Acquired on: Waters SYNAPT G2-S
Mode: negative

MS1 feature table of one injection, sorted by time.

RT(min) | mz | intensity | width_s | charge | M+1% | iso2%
8.96 | 93.046 | 2.7e2 | 90 | - | - | -
8.96 | 641.335 | 2.5e2 | 58 | - | - | -
8.96 | 249.034 | 2.4e2 | 29 | - | - | -
8.96 | 244.988 | 2.1e2 | 93 | - | - | -
8.96 | 639.442 | 2.1e2 | 35 | - | - | -
8.96 | 197.160 | 1.9e2 | 72 | - | - | -
8.96 | 391.239 | 1.9e2 | 35 | - | - | -
8.96 | 378.146 | 1.8e2 | 52 | - | - | -
8.96 | 1018.569 | 1.8e2 | 49 | - | - | -
9.01 | 582.494 | 3.2e2 | 102 | - | - | -
9.01 | 144.991 | 2.7e2 | 73 | - | - | -
9.01 | 114.946 | 2.6e2 | 52 | - | - | -
9.01 | 691.486 | 2.2e2 | 29 | - | - | -
9.01 | 237.114 | 2.1e2 | 78 | - | - | -
9.01 | 571.314 | 1.9e2 | 26 | - | - | -
9.01 | 398.217 | 1.8e2 | 81 | - | - | -
9.01 | 354.196 | 1.8e2 | 26 | - | - | -
9.01 | 570.309 | 1.8e2 | 46 | - | - | -
9.06 | 313.171 | 3.2e2 | 67 | - | - | -
9.06 | 146.995 | 2.6e2 | 76 | - | - | -
9.06 | 257.177 | 2.3e2 | 20 | - | - | -
9.06 | 277.180 | 2.2e2 | 197 | - | - | -
9.06 | 131.002 | 1.9e2 | 18 | - | - | -
9.06 | 225.084 | 1.9e2 | 29 | - | - | -
9.06 | 251.165 | 1.8e2 | 35 | - | - | -
9.06 | 243.198 | 1.8e2 | 35 | - | - | -
9.06 | 223.987 | 1.7e2 | 14 | - | - | -
9.06 | 469.266 | 1.7e2 | 38 | - | - | -
9.11 | 497.310 | 3.2e2 | 70 | - | - | -
9.11 | 253.083 | 2.6e2 | 130 | - | - | -
9.11 | 129.986 | 2.1e2 | 15 | - | - | -
9.11 | 510.286 | 2.0e2 | 58 | - | - | -
9.11 | 964.571 | 2.0e2 | 44 | - | - | -
9.11 | 251.061 | 1.9e2 | 130 | - | - | -
9.11 | 269.175 | 1.7e2 | 49 | - | - | -
9.11 | 351.242 | 1.7e2 | 34 | - | - | -
9.16 | 249.153 | 3.6e2 | 192 | - | - | -
9.16 | 411.370 | 3.2e2 | 119 | - | - | -
9.16 | 377.150 | 2.9e2 | 142 | - | - | -
9.16 | 185.088 | 2.6e2 | 66 | - | - | -
9.16 | 505.331 | 2.0e2 | 38 | - | - | -
9.16 | 173.037 | 1.6e2 | 26 | - | - | -
9.24 | 102.968 | 2.1e2 | 32 | - | - | -
9.24 | 345.131 | 2.0e2 | 40 | - | - | -
9.24 | 297.167 | 2.0e2 | 26 | - | - | -
9.24 | 455.123 | 1.9e2 | 32 | - | - | -
9.24 | 117.938 | 1.4e2 | 32 | - | - | -
9.29 | 341.136 | 3.2e2 | 279 | - | - | -
9.29 | 295.152 | 2.1e2 | 23 | - | - | -
9.29 | 415.303 | 1.9e2 | 38 | - | - | -
9.29 | 143.997 | 1.7e2 | 26 | - | - | -
9.29 | 84.950 | 1.6e2 | 23 | - | - | -
9.29 | 239.033 | 1.5e2 | 35 | - | - | -
9.34 | 237.082 | 2.4e2 | 119 | - | - | -
9.34 | 231.934 | 2.2e2 | 87 | - | - | -
9.34 | 443.284 | 2.2e2 | 21 | - | - | -
9.34 | 195.037 | 2.2e2 | 24 | - | - | -
9.34 | 620.974 | 2.1e2 | 46 | - | - | -
9.34 | 599.343 | 1.8e2 | 102 | - | - | -
9.34 | 182.016 | 1.6e2 | 21 | - | - | -
9.34 | 968.582 | 1.6e2 | 41 | - | - | -
9.39 | 310.145 | 3.1e2 | 181 | - | - | -
9.39 | 118.977 | 2.7e2 | 113 | - | - | -
9.39 | 238.933 | 2.6e2 | 32 | - | - | -
9.39 | 772.431 | 2.3e2 | 38 | - | - | -
9.39 | 387.274 | 2.1e2 | 64 | - | - | -
9.39 | 243.969 | 1.6e2 | 32 | - | - | -
9.44 | 250.146 | 3.4e2 | 79 | - | - | -
9.44 | 267.158 | 2.9e2 | 122 | - | - | -
9.44 | 612.274 | 2.8e2 | 79 | - | - | -
9.44 | 348.946 | 2.4e2 | 90 | - | - | -
9.44 | 298.127 | 2.2e2 | 69 | - | - | -
9.44 | 138.114 | 2.1e2 | 21 | - | - | -
9.44 | 409.295 | 2.1e2 | 47 | - | - | -
9.44 | 243.162 | 2.1e2 | 38 | - | - | -
9.44 | 573.460 | 1.7e2 | 29 | - | - | -
9.49 | 161.022 | 3.0e2 | 623 | - | - | -
9.49 | 238.075 | 2.7e2 | 142 | - | - | -
9.49 | 410.149 | 2.6e2 | 76 | - | - | -
9.49 | 243.182 | 1.7e2 | 29 | - | - | -
9.54 | 967.581 | 3.8e2 | 82 | - | - | -
9.54 | 424.160 | 2.8e2 | 81 | - | - | -
9.54 | 166.963 | 2.4e2 | 58 | - | - | -
9.54 | 166.041 | 2.3e2 | 162 | - | - | -
9.54 | 195.082 | 1.8e2 | 26 | - | - | -
9.54 | 726.333 | 1.8e2 | 29 | - | - | -
9.59 | 209.088 | 2.7e2 | 105 | - | - | -
9.59 | 323.159 | 2.5e2 | 90 | - | - | -
9.59 | 113.937 | 2.5e2 | 61 | - | - | -
9.59 | 533.356 | 2.4e2 | 79 | - | - | -
9.59 | 309.203 | 2.3e2 | 136 | - | - | -
9.59 | 473.282 | 2.3e2 | 38 | - | - | -
9.59 | 293.209 | 2.1e2 | 61 | - | - | -
9.59 | 327.250 | 2.0e2 | 40 | - | - | -
9.59 | 641.385 | 1.8e2 | 17 | - | - | -
9.59 | 267.123 | 1.8e2 | 29 | - | - | -
9.64 | 217.116 | 2.9e2 | 286 | - | - | -
9.64 | 274.980 | 2.6e2 | 122 | - | - | -
9.64 | 337.162 | 2.6e2 | 70 | - | - | -
9.64 | 167.115 | 2.4e2 | 226 | - | - | -
9.64 | 186.120 | 2.3e2 | 87 | - | - | -
9.64 | 141.011 | 2.1e2 | 32 | - | - | -
9.64 | 240.029 | 1.9e2 | 52 | - | - | -
9.64 | 378.145 | 1.7e2 | 23 | - | - | -
9.72 | 245.986 | 3.4e2 | 463 | - | - | -
9.72 | 331.115 | 2.5e2 | 26 | - | - | -
9.72 | 368.226 | 2.3e2 | 32 | - | - | -
9.72 | 213.153 | 2.1e2 | 23 | - | - | -
9.72 | 579.208 | 2.0e2 | 17 | - | - | -
9.72 | 725.454 | 2.0e2 | 67 | - | - | -
9.72 | 223.068 | 1.7e2 | 38 | - | - | -
9.72 | 435.260 | 1.6e2 | 23 | - | - | -
9.77 | 571.463 | 3.5e2 | 90 | - | - | -
9.77 | 171.073 | 2.6e2 | 145 | - | - | -
9.77 | 653.455 | 2.4e2 | 43 | - | - | -
9.77 | 159.902 | 2.2e2 | 73 | - | - | -
9.77 | 199.031 | 2.0e2 | 20 | - | - | -
9.82 | 1064.543 | 3.7e2 | 29 | - | - | -
9.82 | 612.355 | 3.2e2 | 127 | - | - | -
9.82 | 323.117 | 2.8e2 | 69 | - | - | -
9.82 | 686.384 | 2.3e2 | 119 | - | - | -
9.82 | 489.280 | 2.3e2 | 44 | - | - | -
9.82 | 160.984 | 2.3e2 | 23 | - | - | -
9.82 | 142.990 | 2.3e2 | 122 | - | - | -
9.82 | 283.153 | 2.0e2 | 20 | - | - | -
9.82 | 474.263 | 1.9e2 | 44 | - | - | -
9.82 | 269.176 | 1.9e2 | 61 | - | - | -
9.82 | 223.032 | 1.6e2 | 21 | - | - | -
9.87 | 342.192 | 3.8e2 | 84 | - | - | -
9.87 | 361.155 | 2.9e2 | 165 | - | - | -
9.87 | 212.915 | 2.9e2 | 139 | - | - | -
9.87 | 287.184 | 2.7e2 | 61 | - | - | -
9.87 | 301.162 | 2.6e2 | 49 | - | - | -
9.87 | 413.219 | 2.5e2 | 55 | - | - | -
9.87 | 206.014 | 2.4e2 | 50 | - | - | -
9.87 | 354.209 | 2.2e2 | 35 | - | - | -
9.87 | 269.139 | 2.2e2 | 87 | - | - | -
9.87 | 338.199 | 2.1e2 | 40 | - | - | -
9.87 | 655.383 | 1.8e2 | 40 | - | - | -
9.87 | 367.167 | 1.7e2 | 15 | - | - | -
9.92 | 243.971 | 2.4e2 | 26 | - | - | -
9.92 | 249.116 | 2.2e2 | 15 | - | - | -
9.92 | 337.231 | 2.2e2 | 52 | - | - | -
9.92 | 681.479 | 2.0e2 | 35 | - | - | -
9.92 | 333.201 | 2.0e2 | 58 | - | - | -
9.92 | 225.152 | 1.9e2 | 32 | - | - | -
9.92 | 557.303 | 1.8e2 | 20 | - | - | -
9.97 | 491.317 | 4.0e2 | 187 | - | - | -
9.97 | 367.146 | 2.9e2 | 23 | - | - | -
9.97 | 951.595 | 2.1e2 | 32 | - | - | -
9.97 | 411.223 | 1.5e2 | 24 | - | - | -
10.02 | 190.018 | 2.4e2 | 23 | - | - | -
10.02 | 279.124 | 2.2e2 | 104 | - | - | -
10.02 | 453.373 | 2.1e2 | 14 | - | - | -
10.02 | 197.160 | 1.9e2 | 41 | - | - | -
10.02 | 323.145 | 1.8e2 | 37 | - | - | -
10.02 | 295.173 | 1.7e2 | 44 | - | - | -
10.02 | 620.976 | 1.6e2 | 29 | - | - | -
10.02 | 667.019 | 1.3e2 | 20 | - | - | -
10.07 | 129.986 | 2.4e2 | 90 | - | - | -
10.07 | 432.177 | 2.1e2 | 55 | - | - | -
10.07 | 614.357 | 2.0e2 | 78 | - | - | -
10.07 | 200.970 | 1.9e2 | 26 | - | - | -
10.07 | 223.103 | 1.8e2 | 32 | - | - | -
10.07 | 176.966 | 1.6e2 | 23 | - | - | -
10.12 | 249.034 | 3.3e2 | 37 | - | - | -
10.12 | 215.169 | 2.7e2 | 26 | - | - | -
10.12 | 381.362 | 2.5e2 | 113 | - | - | -
10.12 | 481.400 | 2.4e2 | 17 | - | - | -
10.12 | 115.000 | 2.3e2 | 177 | - | - | -
10.12 | 441.187 | 2.2e2 | 23 | - | - | -
10.12 | 383.135 | 1.9e2 | 64 | - | - | -
10.12 | 253.109 | 1.8e2 | 43 | - | - | -
10.20 | 666.015 | 2.8e2 | 434 | - | - | -
10.20 | 239.068 | 2.8e2 | 87 | - | - | -
10.20 | 210.046 | 2.7e2 | 98 | - | - | -
10.20 | 598.473 | 2.5e2 | 87 | - | - | -
10.20 | 69.008 | 1.8e2 | 32 | - | - | -
10.25 | 298.128 | 2.0e2 | 29 | - | - | -
10.30 | 371.235 | 2.9e2 | 145 | - | - | -
10.30 | 102.968 | 2.5e2 | 58 | - | - | -
10.30 | 240.030 | 2.1e2 | 52 | - | - | -
10.30 | 223.034 | 2.0e2 | 15 | - | - | -
10.30 | 299.198 | 1.7e2 | 61 | - | - | -
10.30 | 565.293 | 1.5e2 | 17 | - | - | -
10.35 | 817.449 | 2.9e2 | 350 | - | - | -
10.35 | 257.214 | 2.8e2 | 61 | - | - | -
10.35 | 457.301 | 2.5e2 | 32 | - | - | -
10.35 | 290.141 | 2.4e2 | 40 | - | - | -
10.35 | 186.121 | 2.2e2 | 73 | - | - | -
10.35 | 323.216 | 2.2e2 | 70 | - | - | -
10.35 | 365.150 | 2.1e2 | 26 | - | - | -
10.35 | 401.116 | 2.0e2 | 40 | - | - | -
10.35 | 1176.676 | 1.6e2 | 21 | - | - | -
10.35 | 429.139 | 1.6e2 | 46 | - | - | -
10.40 | 481.276 | 2.5e2 | 58 | - | - | -
10.40 | 156.990 | 2.5e2 | 73 | - | - | -
10.40 | 242.085 | 2.4e2 | 41 | - | - | -
10.40 | 338.120 | 2.1e2 | 26 | - | - | -
10.40 | 239.097 | 1.8e2 | 23 | - | - | -
10.40 | 207.109 | 1.6e2 | 32 | - | - | -
10.40 | 287.222 | 1.6e2 | 21 | - | - | -
10.40 | 285.171 | 1.6e2 | 18 | - | - | -
10.45 | 131.003 | 2.8e2 | 78 | - | - | -
10.45 | 263.132 | 2.4e2 | 140 | - | - | -
10.45 | 277.181 | 2.2e2 | 37 | - | - | -
10.45 | 469.263 | 2.0e2 | 63 | - | - | -
10.45 | 655.401 | 2.0e2 | 67 | - | - | -
10.45 | 254.045 | 1.9e2 | 73 | - | - | -
10.45 | 267.124 | 1.7e2 | 29 | - | - | -
10.50 | 208.992 | 3.0e2 | 215 | - | - | -
10.50 | 229.148 | 2.6e2 | 47 | - | - | -
10.50 | 357.159 | 2.5e2 | 49 | - | - | -
10.50 | 327.253 | 2.5e2 | 67 | - | - | -
10.50 | 333.202 | 2.4e2 | 49 | - | - | -
10.50 | 222.045 | 2.4e2 | 73 | - | - | -
10.50 | 114.947 | 2.1e2 | 67 | - | - | -
10.50 | 225.154 | 2.1e2 | 47 | - | - | -
10.50 | 100.937 | 1.9e2 | 17 | - | - | -
10.50 | 354.213 | 1.7e2 | 29 | - | - | -
10.50 | 159.903 | 1.7e2 | 21 | - | - | -
10.50 | 214.056 | 1.7e2 | 21 | - | - | -
10.56 | 313.167 | 3.5e2 | 24 | - | - | -
10.56 | 145.940 | 3.3e2 | 573 | - | - | -
10.56 | 295.123 | 2.2e2 | 14 | - | - | -
10.56 | 395.305 | 2.1e2 | 24 | - | - | -
10.56 | 169.095 | 1.9e2 | 35 | - | - | -
10.56 | 726.340 | 1.6e2 | 35 | - | - | -
10.56 | 285.133 | 1.6e2 | 29 | - | - | -
10.61 | 1031.491 | 2.9e2 | 64 | - | - | -
10.61 | 136.873 | 2.7e2 | 451 | - | - | -
10.61 | 168.038 | 2.5e2 | 93 | - | - | -
10.61 | 1065.568 | 2.5e2 | 17 | - | - | -
10.61 | 668.475 | 2.4e2 | 110 | - | - | -
10.61 | 387.275 | 2.0e2 | 26 | - | - | -
10.68 | 942.570 | 3.6e2 | 156 | - | - | -
10.68 | 297.167 | 2.8e2 | 50 | - | - | -
10.68 | 323.161 | 2.8e2 | 52 | - | - | -
10.68 | 349.234 | 2.2e2 | 41 | - | - | -
10.68 | 197.029 | 1.6e2 | 26 | - | - | -
10.68 | 211.140 | 1.6e2 | 26 | - | - | -
10.73 | 471.313 | 2.5e2 | 34 | - | - | -
10.73 | 569.304 | 2.5e2 | 122 | - | - | -
10.73 | 267.197 | 2.5e2 | 90 | - | - | -
10.73 | 565.292 | 2.2e2 | 40 | - | - | -
10.73 | 156.904 | 2.1e2 | 37 | - | - | -
10.73 | 731.388 | 1.8e2 | 122 | - | - | -
10.73 | 329.230 | 1.8e2 | 38 | - | - | -
10.79 | 365.194 | 2.9e2 | 66 | - | - | -
10.79 | 475.152 | 2.6e2 | 186 | - | - | -
10.79 | 263.166 | 2.6e2 | 122 | - | - | -
10.79 | 235.068 | 2.5e2 | 58 | - | - | -
10.79 | 215.134 | 2.4e2 | 81 | - | - | -
10.79 | 510.289 | 2.4e2 | 49 | - | - | -
10.79 | 686.387 | 2.3e2 | 61 | - | - | -
10.79 | 220.152 | 2.0e2 | 35 | - | - | -
10.79 | 196.992 | 1.8e2 | 46 | - | - | -
10.84 | 323.147 | 2.5e2 | 32 | - | - | -
10.84 | 519.346 | 2.5e2 | 157 | - | - | -
10.84 | 212.917 | 2.1e2 | 38 | - | - | -
10.84 | 249.035 | 2.1e2 | 46 | - | - | -
10.84 | 693.496 | 1.9e2 | 24 | - | - | -
10.89 | 481.408 | 2.6e2 | 15 | - | - | -
10.89 | 424.162 | 2.5e2 | 90 | - | - | -
10.89 | 128.939 | 2.4e2 | 93 | - | - | -
10.89 | 181.059 | 2.4e2 | 137 | - | - | -
10.89 | 443.284 | 2.1e2 | 81 | - | - | -
10.89 | 391.240 | 2.0e2 | 32 | - | - | -
10.89 | 173.126 | 1.8e2 | 20 | - | - | -
10.89 | 251.020 | 1.5e2 | 21 | - | - | -
10.89 | 275.168 | 1.5e2 | 21 | - | - | -
10.94 | 515.309 | 2.8e2 | 32 | - | - | -
10.94 | 153.982 | 2.7e2 | 24 | - | - | -
10.94 | 653.459 | 2.6e2 | 50 | - | - | -
10.94 | 397.147 | 2.4e2 | 215 | - | - | -
10.94 | 237.116 | 2.2e2 | 75 | - | - | -
10.94 | 267.127 | 1.7e2 | 29 | - | - | -
10.99 | 343.206 | 2.8e2 | 101 | - | - | -
10.99 | 293.211 | 2.5e2 | 96 | - | - | -
10.99 | 229.149 | 2.5e2 | 14 | - | - | -
10.99 | 474.267 | 2.4e2 | 67 | - | - | -
10.99 | 298.130 | 2.0e2 | 18 | - | - | -
10.99 | 283.153 | 2.0e2 | 23 | - | - | -
10.99 | 209.101 | 1.9e2 | 17 | - | - | -
10.99 | 187.141 | 1.9e2 | 41 | - | - | -
10.99 | 301.165 | 1.9e2 | 26 | - | - | -
11.04 | 267.160 | 3.0e2 | 128 | - | - | -
11.04 | 336.223 | 2.7e2 | 244 | - | - | -
11.04 | 398.219 | 2.5e2 | 122 | - | - | -
11.04 | 569.304 | 2.5e2 | 122 | - | - | -
11.04 | 533.359 | 2.2e2 | 130 | - | - | -
11.09 | 176.967 | 2.9e2 | 40 | - | - | -
11.09 | 152.044 | 2.8e2 | 104 | - | - | -
11.09 | 369.164 | 2.5e2 | 139 | - | - | -
11.09 | 943.571 | 2.4e2 | 29 | - | - | -
11.09 | 503.296 | 2.4e2 | 67 | - | - | -
11.09 | 295.153 | 2.1e2 | 64 | - | - | -
11.09 | 516.306 | 2.0e2 | 35 | - | - | -
11.09 | 773.433 | 2.0e2 | 46 | - | - | -
11.09 | 298.247 | 1.9e2 | 17 | - | - | -
11.09 | 295.182 | 1.8e2 | 20 | - | - | -
11.09 | 738.437 | 1.7e2 | 26 | - | - | -
11.17 | 641.338 | 2.9e2 | 67 | - | - | -
11.17 | 383.139 | 2.7e2 | 46 | - | - | -
11.17 | 93.057 | 2.4e2 | 107 | - | - | -
11.17 | 323.216 | 2.2e2 | 44 | - | - | -
11.17 | 357.149 | 2.1e2 | 26 | - | - | -
11.17 | 310.148 | 2.1e2 | 23 | - | - | -
11.17 | 401.112 | 1.9e2 | 52 | - | - | -
11.17 | 725.459 | 1.8e2 | 35 | - | - | -
11.22 | 410.149 | 2.6e2 | 55 | - | - | -
11.22 | 306.916 | 2.2e2 | 20 | - | - | -
11.22 | 455.234 | 2.2e2 | 32 | - | - | -
11.22 | 323.121 | 2.1e2 | 20 | - | - | -
11.22 | 93.046 | 2.1e2 | 81 | - | - | -
11.22 | 599.347 | 2.0e2 | 32 | - | - | -
11.22 | 489.282 | 1.8e2 | 38 | - | - | -
11.22 | 378.908 | 1.8e2 | 18 | - | - | -
11.22 | 492.968 | 1.6e2 | 23 | - | - | -
11.22 | 285.170 | 1.5e2 | 20 | - | - | -
11.27 | 942.561 | 3.6e2 | 113 | - | - | -
11.27 | 395.162 | 2.6e2 | 32 | - | - | -
11.27 | 281.140 | 2.3e2 | 55 | - | - | -
11.27 | 170.953 | 1.8e2 | 43 | - | - | -
11.27 | 261.039 | 1.8e2 | 67 | - | - | -
11.27 | 253.184 | 1.5e2 | 29 | - | - | -
11.32 | 328.179 | 3.9e2 | 47 | - | - | -
11.32 | 481.405 | 3.5e2 | 122 | - | - | -
11.32 | 267.197 | 2.8e2 | 32 | - | - | -
11.32 | 655.379 | 2.4e2 | 55 | - | - | -
11.32 | 220.151 | 2.2e2 | 46 | - | - | -
11.32 | 69.008 | 2.0e2 | 61 | - | - | -
11.32 | 197.161 | 2.0e2 | 41 | - | - | -
11.32 | 160.984 | 1.6e2 | 41 | - | - | -
11.37 | 144.992 | 2.7e2 | 125 | - | - | -
11.37 | 236.912 | 2.4e2 | 160 | - | - | -
11.37 | 429.137 | 2.4e2 | 43 | - | - | -
11.37 | 367.205 | 2.3e2 | 61 | - | - | -
11.37 | 299.184 | 2.2e2 | 55 | - | - | -
11.37 | 251.021 | 2.0e2 | 18 | - | - | -
11.37 | 183.110 | 1.9e2 | 15 | - | - | -
11.37 | 243.182 | 1.9e2 | 38 | - | - | -
11.42 | 295.177 | 3.1e2 | 93 | - | - | -
11.42 | 201.044 | 2.6e2 | 283 | - | - | -
11.42 | 328.180 | 2.6e2 | 113 | - | - | -
11.42 | 693.485 | 2.2e2 | 44 | - | - | -
11.42 | 290.142 | 2.0e2 | 61 | - | - | -
11.42 | 269.251 | 1.8e2 | 34 | - | - | -
11.47 | 134.058 | 3.3e2 | 12 | - | - | -
11.47 | 432.185 | 2.3e2 | 38 | - | - | -
11.47 | 653.458 | 2.3e2 | 90 | - | - | -
11.47 | 337.231 | 2.1e2 | 72 | - | - | -
11.47 | 195.033 | 1.3e2 | 20 | - | - | -
11.52 | 322.208 | 3.4e2 | 183 | - | - | -
11.52 | 269.140 | 3.2e2 | 55 | - | - | -
11.52 | 229.094 | 2.4e2 | 124 | - | - | -
11.52 | 260.110 | 2.2e2 | 145 | - | - | -
11.52 | 327.249 | 2.1e2 | 29 | - | - | -
11.52 | 209.161 | 2.0e2 | 58 | - | - | -
11.52 | 380.158 | 2.0e2 | 32 | - | - | -
11.57 | 259.037 | 3.4e2 | 151 | - | - | -
11.57 | 942.574 | 2.5e2 | 23 | - | - | -
11.57 | 212.917 | 2.2e2 | 17 | - | - | -
11.57 | 286.144 | 2.2e2 | 78 | - | - | -
11.57 | 211.139 | 2.1e2 | 58 | - | - | -
11.57 | 143.998 | 2.1e2 | 29 | - | - | -
11.57 | 267.234 | 1.7e2 | 35 | - | - | -
11.57 | 351.245 | 1.7e2 | 20 | - | - | -
11.57 | 257.007 | 1.6e2 | 23 | - | - | -
11.65 | 395.377 | 3.0e2 | 87 | - | - | -
11.65 | 479.352 | 2.8e2 | 122 | - | - | -
11.65 | 279.124 | 2.1e2 | 40 | - | - | -
11.65 | 391.240 | 1.9e2 | 23 | - | - | -
11.65 | 409.177 | 1.6e2 | 26 | - | - | -
11.70 | 206.015 | 2.4e2 | 40 | - | - | -
11.70 | 269.176 | 2.3e2 | 72 | - | - | -
11.70 | 345.130 | 2.2e2 | 166 | - | - | -
11.70 | 383.132 | 2.1e2 | 23 | - | - | -
11.70 | 253.111 | 2.1e2 | 50 | - | - | -
11.70 | 570.313 | 2.1e2 | 35 | - | - | -
11.70 | 600.340 | 1.9e2 | 49 | - | - | -
11.70 | 117.930 | 1.8e2 | 23 | - | - | -
11.70 | 160.901 | 1.8e2 | 41 | - | - | -
11.70 | 1176.673 | 1.7e2 | 41 | - | - | -
11.75 | 353.152 | 3.2e2 | 55 | - | - | -
11.75 | 1031.491 | 2.8e2 | 70 | - | - | -
11.75 | 333.127 | 2.7e2 | 17 | - | - | -
11.75 | 803.046 | 2.7e2 | 46 | - | - | -
11.75 | 287.184 | 2.5e2 | 70 | - | - | -
11.75 | 641.335 | 2.3e2 | 35 | - | - | -
11.75 | 313.171 | 2.3e2 | 58 | - | - | -
11.75 | 410.150 | 2.3e2 | 40 | - | - | -
11.75 | 443.283 | 2.1e2 | 61 | - | - | -
11.75 | 469.137 | 1.9e2 | 24 | - | - | -
11.75 | 383.306 | 1.8e2 | 23 | - | - | -
11.75 | 253.044 | 1.8e2 | 17 | - | - | -
11.75 | 467.389 | 1.6e2 | 58 | - | - | -
11.75 | 393.219 | 1.6e2 | 29 | - | - | -
11.80 | 473.264 | 3.8e2 | 26 | - | - | -
11.80 | 258.055 | 2.8e2 | 108 | - | - | -
